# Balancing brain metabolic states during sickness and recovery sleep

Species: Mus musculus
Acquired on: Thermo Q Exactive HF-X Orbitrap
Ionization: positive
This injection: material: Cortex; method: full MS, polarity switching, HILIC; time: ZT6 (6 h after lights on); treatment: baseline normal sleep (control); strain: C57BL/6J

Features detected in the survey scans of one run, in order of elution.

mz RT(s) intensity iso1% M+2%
162.1025 168 2.6e5 - -
132.1019 170 4.8e6 - -
73.0760 170 2.4e6 - -
81.0447 170 2.1e6 - -
128.1181 170 1.7e6 - -
76.0393 170 1.7e6 - -
526.2923 170 1.4e6 37 -
100.0756 170 1.4e6 - -
103.0865 170 1.1e6 - -
70.0651 170 1.1e6 - -
87.0553 170 1.1e6 - -
230.1399 170 9.4e5 - -
217.1195 170 8.2e5 - -
89.0709 170 8.0e5 - -
482.3235 170 7.5e5 37 -
179.1291 170 6.6e5 - -
130.0974 170 6.3e5 - -
117.0658 170 6.2e5 - -
168.1229 170 5.9e5 - -
208.1078 170 5.7e5 - -
129.1022 170 5.7e5 - -
169.1083 170 5.5e5 - -
647.4579 170 5.3e5 - -
86.0838 170 4.9e5 - -
203.1037 170 4.8e5 - -
72.0807 170 4.5e5 - -
206.1399 170 4.3e5 - -
156.1244 170 4.3e5 - -
169.1447 170 4.3e5 - -
168.1130 170 4.1e5 - -
221.1697 170 4.0e5 - -
131.0815 170 4.0e5 - -
156.1131 170 3.9e5 - -
313.1192 170 3.7e5 - -
144.1131 170 3.5e5 - -
339.2889 170 3.5e5 - -
141.1134 170 3.4e5 - -
181.1448 170 3.1e5 - -
142.0611 170 3.1e5 - -
272.1502 170 2.8e5 - -
141.1022 170 2.6e5 - -
102.0913 171 4.4e6 - -
166.0974 171 3.0e6 - -
136.0215 171 1.8e6 - -
544.4564 171 1.7e6 34 -
480.3079 171 1.3e6 26 -
104.1069 171 1.1e6 - -
426.3572 171 8.0e5 38 -
276.1955 171 5.4e5 - -
568.3391 171 4.8e5 - -
438.2972 171 4.4e5 - -
225.1343 171 3.7e5 - -
180.1593 171 3.6e5 - -
198.1489 171 2.8e5 - -
313.1753 172 6.3e5 - -
502.2920 172 5.7e5 - -
150.0662 172 5.2e5 - -
82.0651 172 4.7e5 - -
137.0709 172 3.2e5 - -
111.0798 172 3.0e5 - -
151.0978 173 3.9e6 7 -
400.3415 173 2.0e6 - -
106.0862 173 1.8e6 - -
454.2921 173 1.6e6 - -
352.1515 173 1.6e6 - -
161.0821 173 1.2e6 - -
398.3258 173 8.3e5 - -
193.1334 173 7.9e5 - -
94.0651 173 7.5e5 - -
306.1808 173 5.3e5 - -
184.0732 173 4.8e5 - -
380.1827 173 4.8e5 - -
190.0973 173 4.6e5 - -
328.2558 173 3.5e5 - -
96.0556 173 3.3e5 - -
130.0862 174 3.0e6 - -
176.0930 174 2.4e6 - -
361.0442 174 2.3e6 - -
378.0707 174 2.1e6 - -
129.1102 174 1.5e6 - -
180.1244 174 1.2e6 - -
295.1649 174 1.1e6 - -
233.1496 174 9.4e5 - -
245.1380 174 7.1e5 - -
371.3262 174 5.6e5 - -
100.0505 174 4.7e5 - -
227.1277 174 4.6e5 - -
98.0600 174 4.1e5 - -
166.1081 174 4.0e5 - -
80.0494 175 4.3e6 - -
323.1695 175 4.3e6 - -
97.0396 175 3.6e6 - -
372.3102 175 3.3e6 24 -
240.2317 175 3.1e6 - -
85.0647 175 2.8e6 - -
203.1591 175 2.5e6 - -
310.1772 175 2.4e6 - -
203.0184 175 2.0e6 - -
146.1176 175 2.0e6 - -
142.1225 175 1.9e6 - -
